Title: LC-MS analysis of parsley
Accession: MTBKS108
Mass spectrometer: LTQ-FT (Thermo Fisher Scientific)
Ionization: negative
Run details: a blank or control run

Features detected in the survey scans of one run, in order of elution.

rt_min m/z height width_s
100.82 655.4433 2.6e3 60
100.82 627.4483 2.5e3 50
100.82 593.5521 2.5e3 65
100.82 611.6093 2.4e3 32
100.82 980.9382 2.3e3 61
100.82 527.2911 2.1e3 37
100.82 597.4012 2.1e3 107
100.82 515.2500 2.1e3 10
100.82 449.9451 1.9e3 20
100.82 553.4846 1.7e3 22
100.86 895.9472 2.6e3 92
100.86 453.3226 2.5e3 22
100.86 567.4637 2.0e3 40
100.86 599.4531 1.9e3 50
100.90 394.6695 3.1e3 15
100.90 356.4763 3.1e3 20
100.90 497.3449 3.0e3 92
100.90 697.4899 2.9e3 228
100.90 681.5525 2.7e3 60
100.90 549.2910 2.4e3 20
100.90 495.4059 2.1e3 25
100.94 539.2716 2.8e3 160
100.94 677.5340 2.4e3 20
100.94 854.4889 1.7e3 20
100.98 502.3007 3.3e3 32
100.98 381.0596 2.8e3 52
100.98 541.3752 2.4e3 187
100.98 391.1977 2.4e3 15
100.98 741.5152 2.2e3 27
100.98 595.2972 2.1e3 65
100.98 637.4330 2.1e3 37
100.98 637.5407 1.9e3 20
100.98 1045.9356 1.6e3 17
101.02 485.3853 2.7e3 37
101.02 521.2610 2.6e3 37
101.02 581.4065 2.4e3 17
101.02 683.5104 2.2e3 22
101.02 341.2337 1.8e3 22
101.02 281.0706 1.8e3 20
101.07 687.5623 3.0e3 30
101.07 976.9477 2.9e3 103
101.07 553.3754 2.8e3 80
101.07 793.5137 2.7e3 102
101.07 430.2158 2.4e3 15
101.07 739.5006 2.0e3 27
101.11 520.2164 3.1e3 273
101.11 585.3648 2.7e3 22
101.11 579.4274 2.7e3 25
101.11 381.0521 2.5e3 15
101.11 333.1558 1.5e3 20
101.15 553.4117 3.1e3 222
101.15 581.5780 3.0e3 12
101.15 579.5367 2.7e3 78
101.15 356.4631 2.6e3 15
101.15 1070.7855 2.6e3 25
101.15 520.3354 2.3e3 17
101.15 750.9950 2.1e3 17
101.15 563.5045 2.0e3 20
101.15 513.3804 1.8e3 90
101.15 273.1347 1.5e3 30
101.19 1353.0660 3.1e3 124
101.19 516.2355 3.0e3 304
101.19 593.3550 2.6e3 40
101.19 957.1303 2.5e3 45
101.19 537.4533 1.9e3 20
101.19 450.7911 1.8e3 55
101.23 389.1822 2.7e3 55
101.23 669.4599 2.5e3 70
101.23 579.3032 2.3e3 85
101.23 721.6355 2.1e3 25
101.23 457.3177 1.9e3 20
101.23 711.5054 1.9e3 22
101.27 620.5008 2.7e3 22
101.27 641.4282 2.4e3 12
101.27 437.3641 2.3e3 15
101.27 581.5158 2.3e3 32
101.27 513.4166 2.2e3 20
101.27 356.4672 2.1e3 25
101.27 567.3902 1.9e3 15
101.27 455.3384 1.9e3 47
101.27 259.1193 1.8e3 35
101.31 409.2867 3.3e3 17
101.31 481.3539 2.8e3 75
101.31 483.3332 2.5e3 90
101.31 516.2222 2.5e3 80
101.31 520.0921 2.4e3 42
101.31 611.4171 2.3e3 77
101.31 311.2231 2.1e3 45
101.31 941.8397 2.1e3 20
101.35 1090.8010 3.1e3 145
101.35 844.0942 2.8e3 52
101.35 745.5463 2.6e3 107
101.35 555.4278 2.5e3 35
101.35 451.2922 2.4e3 20
101.35 495.3697 2.3e3 57
101.35 655.4798 2.3e3 30
101.35 623.4899 1.9e3 20
101.35 496.3505 1.6e3 17
101.35 571.3853 1.6e3 25
101.40 480.1743 2.9e3 301
101.40 571.3496 2.3e3 17
101.40 537.2927 2.2e3 15
101.40 663.5934 2.1e3 17
101.40 669.4952 2.1e3 75
101.40 503.2509 2.0e3 22
101.40 551.3083 1.9e3 15
101.40 583.3857 1.8e3 35
101.40 707.6574 1.7e3 27
101.40 356.4728 1.5e3 20
101.44 445.2084 2.9e3 27
101.44 693.6038 2.8e3 32
101.44 715.5023 2.0e3 37
101.44 531.2468 1.7e3 15
101.44 1000.8306 1.4e3 22
101.48 467.3385 2.9e3 87
101.48 293.1431 2.8e3 70
101.48 403.1981 2.6e3 35
101.48 373.1873 2.4e3 70
101.48 447.2239 2.0e3 30
101.48 598.4397 1.7e3 15
101.52 551.4688 3.0e3 35
101.56 499.3647 2.3e3 17
101.56 695.4747 2.2e3 77
101.56 353.3065 2.1e3 15
101.56 563.3075 2.1e3 27
101.60 527.3962 3.2e3 192
101.60 625.4325 2.9e3 117
101.60 485.2822 2.5e3 25
101.60 329.1610 2.4e3 25
101.60 464.2779 2.3e3 12
101.60 459.2242 2.2e3 18
101.60 543.3912 2.0e3 35
101.60 579.4277 2.0e3 22
101.60 635.3576 1.8e3 40
101.60 711.4676 1.7e3 27
101.65 444.2456 3.2e3 12
101.65 411.3122 3.1e3 32
101.65 581.4066 3.0e3 135
101.65 563.5415 2.7e3 32
101.65 398.3361 2.2e3 37
101.65 425.2586 2.2e3 32
101.65 505.2661 2.2e3 25
101.65 621.5466 2.0e3 42
101.65 565.4476 1.9e3 25
101.65 526.4204 1.6e3 45
101.69 611.4535 2.9e3 195
101.69 635.5629 2.9e3 70
101.69 727.4999 2.2e3 37
101.69 551.3962 1.9e3 20
101.69 563.2715 1.7e3 37
101.69 331.1764 1.6e3 15
101.73 763.6043 2.4e3 40
101.73 478.3298 2.3e3 22
101.73 677.6099 2.1e3 17
101.73 751.6101 1.9e3 35
101.73 753.5805 1.5e3 30
101.77 595.2969 3.2e3 25
101.77 840.1508 3.0e3 110
101.77 539.4322 3.0e3 104
101.77 517.5969 2.9e3 30
101.77 623.4894 2.8e3 27
101.77 681.5541 2.6e3 17
101.77 999.8255 2.6e3 37
101.77 836.4776 2.5e3 123
101.77 451.0729 2.4e3 27
101.77 245.1035 2.2e3 50
101.77 481.4270 2.0e3 32
101.77 471.3693 1.9e3 27
101.77 461.2952 1.9e3 35
101.77 557.3337 1.8e3 25
101.81 444.2455 3.3e3 10
101.81 655.4430 2.4e3 85
101.81 380.9772 2.4e3 77
101.81 1008.9551 2.3e3 30
101.81 516.7308 2.3e3 37
101.81 330.9802 2.2e3 12
101.81 741.5152 1.6e3 22
101.85 561.6381 2.9e3 144
101.85 958.9565 2.6e3 45
101.85 613.4328 2.6e3 50
101.85 457.3175 2.3e3 15
101.85 547.3130 2.2e3 40
101.85 455.2677 2.0e3 37
101.89 653.4640 3.1e3 100
101.89 683.5110 2.4e3 35
101.89 512.4045 2.4e3 17
101.89 711.5054 2.3e3 22
101.89 613.3965 2.2e3 15
101.89 593.5525 2.0e3 27
101.89 591.5367 1.9e3 27
101.89 679.6254 1.6e3 25
101.94 441.3229 2.9e3 82
101.94 562.5164 2.7e3 120
101.94 1118.8849 2.6e3 60
101.94 777.4699 2.5e3 57
101.94 713.4844 2.3e3 50
101.94 559.8915 2.2e3 10
101.94 513.4170 2.2e3 25
101.94 450.2257 1.9e3 20
101.94 653.5365 1.7e3 25
101.98 599.4536 2.5e3 77
101.98 521.2616 2.4e3 20
101.98 437.3640 2.3e3 37
101.98 356.4597 2.2e3 47
101.98 327.2544 1.9e3 10
101.98 667.5157 1.9e3 10
102.02 439.3434 3.2e3 180
102.02 607.5313 2.6e3 62
102.02 960.9694 2.5e3 37
102.02 539.4685 2.5e3 72
102.02 577.2870 1.6e3 20
102.06 551.4326 3.3e3 203
102.06 381.0450 2.6e3 22
102.06 477.2346 2.5e3 45
102.06 953.3072 2.2e3 12
102.10 366.3019 3.2e3 20
102.10 497.4217 3.0e3 62
102.10 663.5933 2.9e3 27
102.10 511.3648 2.5e3 52
102.10 627.4838 2.3e3 22
102.10 1194.9245 2.2e3 10
102.10 356.4618 2.0e3 12
102.10 707.6558 2.0e3 60
102.10 649.9816 1.8e3 17
102.14 981.7802 2.6e3 15
102.14 334.8589 2.5e3 17
102.14 449.9446 2.4e3 15
102.14 679.4805 2.2e3 22
102.14 371.1716 1.5e3 15
102.18 679.5887 3.1e3 125
102.18 736.6539 2.8e3 12
102.18 271.1191 2.5e3 42
102.18 259.1192 2.3e3 25
102.18 697.5257 2.0e3 42
102.18 693.6041 2.0e3 25
102.23 611.6096 2.4e3 127
102.23 521.3336 2.3e3 35
102.23 489.2711 2.2e3 80
102.27 1111.8327 2.9e3 30
102.27 555.3911 2.8e3 179
102.27 775.5581 2.2e3 22
102.27 544.9664 1.8e3 20
102.31 687.5937 2.2e3 30
102.31 383.2806 2.1e3 22
102.31 531.2813 1.8e3 30
102.35 560.7627 3.3e3 304
102.35 389.2553 3.2e3 192
102.35 481.7818 2.9e3 243
102.35 373.1873 2.6e3 22
102.35 541.2514 2.6e3 100
102.35 611.4167 2.3e3 22
102.35 427.3433 2.2e3 30
102.35 711.4708 1.8e3 40
102.39 701.5573 2.9e3 164
102.39 613.4325 2.4e3 47
102.39 449.3827 2.2e3 17
102.39 741.5175 1.8e3 25
102.43 639.4848 3.0e3 226
102.43 467.3387 2.6e3 32
102.43 526.4202 2.2e3 82
102.43 647.3420 1.9e3 30
102.48 533.3892 3.1e3 85
102.48 431.2292 2.5e3 27
102.48 287.1139 2.5e3 45
102.48 687.5422 2.2e3 85
102.48 595.2968 2.0e3 50
102.52 465.4322 3.2e3 22
102.52 655.4786 3.0e3 62
102.52 523.4741 3.0e3 127
102.52 353.1429 2.7e3 10
102.52 403.1979 2.6e3 77
102.52 521.2613 2.5e3 30
102.52 437.3642 2.4e3 27
102.52 709.6000 2.0e3 47
102.52 623.4898 2.0e3 15
102.52 908.9591 1.8e3 17
102.56 502.2967 2.8e3 32
102.56 745.5470 2.2e3 62
102.56 763.6818 1.9e3 20
102.60 677.5335 3.1e3 60
102.60 677.6097 2.8e3 57
102.60 779.5179 2.7e3 183
102.60 505.2659 2.6e3 22
102.60 607.4592 2.1e3 25
102.60 1026.9448 2.1e3 37
102.60 594.9636 2.0e3 30
102.64 574.3275 3.1e3 65
102.64 681.4951 2.8e3 154
102.64 993.8392 2.8e3 62
102.64 565.4120 2.7e3 77
102.64 763.5911 2.6e3 55
102.64 1071.7926 2.5e3 45
102.64 579.3030 2.3e3 80
102.64 679.6239 2.0e3 30
102.64 611.4902 1.6e3 10
102.68 695.5105 2.5e3 42
102.68 496.3503 2.2e3 17
102.68 517.2305 1.4e3 25
102.72 459.3700 2.7e3 82
102.72 383.2809 2.6e3 12
102.72 523.2770 1.7e3 22
102.77 751.7784 3.2e3 298
102.77 1003.8692 3.0e3 55
102.77 441.2816 2.7e3 215
102.77 555.4273 2.3e3 50
102.77 1118.7591 2.2e3 15
102.81 485.2833 2.7e3 117
102.81 453.3957 2.6e3 141
102.81 637.5784 2.6e3 147
102.81 448.2630 2.2e3 123
102.81 481.4271 2.1e3 18
102.81 483.3336 1.9e3 18
102.81 667.4447 1.8e3 15
102.81 836.4800 1.6e3 18
102.85 423.3487 3.3e3 35
102.85 537.4533 2.9e3 70
102.85 716.6134 2.9e3 223
102.85 508.1992 2.3e3 17
102.85 687.5539 2.2e3 32
102.85 427.3070 2.2e3 50
102.85 465.2347 2.1e3 32
102.85 559.4715 1.9e3 22
102.85 355.2859 1.7e3 32
102.89 957.1349 2.7e3 15
102.89 691.5894 2.5e3 32
102.89 1078.7671 2.3e3 27
102.89 465.4316 2.1e3 20
102.89 537.2929 1.7e3 45
102.89 489.2710 1.5e3 13
102.93 387.2028 2.9e3 82
102.93 425.0226 2.3e3 17
102.93 407.1926 2.2e3 47
102.93 552.4358 2.1e3 27
102.97 683.5106 3.3e3 55
102.97 409.2822 3.2e3 32
102.97 840.1524 2.8e3 184
102.97 373.1870 2.8e3 17
102.97 763.6055 2.4e3 55
102.97 1090.8021 2.3e3 15
102.97 677.5725 2.1e3 35
102.97 371.1717 1.5e3 35
103.02 926.9510 3.3e3 139
103.02 758.5013 3.2e3 72
103.02 637.5420 2.9e3 90
103.02 425.0107 2.4e3 25
103.02 461.2951 2.2e3 27
103.02 327.8372 1.9e3 27
103.02 771.5280 1.9e3 22
103.02 777.6607 1.8e3 25
103.06 433.3303 3.3e3 22
103.06 595.5312 2.8e3 40
103.06 697.5274 2.6e3 55
103.06 563.5054 2.5e3 27
103.06 495.3694 2.5e3 87
103.06 515.3002 2.3e3 40
103.06 976.9484 2.2e3 60
103.06 517.5969 2.1e3 20
103.06 512.4048 1.7e3 32
103.10 1077.8408 2.7e3 50
103.10 753.5810 2.4e3 35
103.10 394.6601 2.4e3 32
103.10 516.7299 2.4e3 91
103.10 687.5426 2.3e3 47
103.10 653.4641 1.8e3 17
103.10 315.7272 1.8e3 25
103.14 644.9607 3.3e3 121
103.14 455.2686 2.6e3 32
103.14 677.5327 2.3e3 40
103.14 1071.7905 2.3e3 25
103.14 563.3084 2.2e3 27
103.14 520.9694 2.2e3 93
103.18 502.2925 3.3e3 35
103.22 539.2718 2.5e3 121
103.22 591.5728 2.1e3 47
103.22 389.1818 1.9e3 30
103.27 735.6510 3.1e3 30
103.27 539.4688 3.1e3 52
103.27 1117.7564 2.9e3 58
103.27 759.5265 2.8e3 10
103.27 483.3701 2.5e3 37
103.27 687.5537 2.4e3 20
103.27 285.2438 2.4e3 27
103.27 1118.8842 2.4e3 45
103.27 744.5011 2.3e3 25
103.31 313.2389 2.9e3 15
103.31 665.6094 2.8e3 158
103.31 649.6148 2.7e3 146
103.31 464.2774 2.5e3 15
103.31 679.6251 1.6e3 35
103.35 381.0480 3.1e3 66
103.35 425.0140 2.9e3 63
103.35 551.4691 2.7e3 30
103.35 444.2452 2.7e3 23
103.35 1078.8429 2.5e3 30
103.35 607.5314 1.8e3 28
103.39 942.8434 2.1e3 30
103.39 579.3020 2.1e3 33
103.39 245.1035 2.1e3 93
103.39 585.4378 1.7e3 18
103.43 369.3016 3.2e3 95
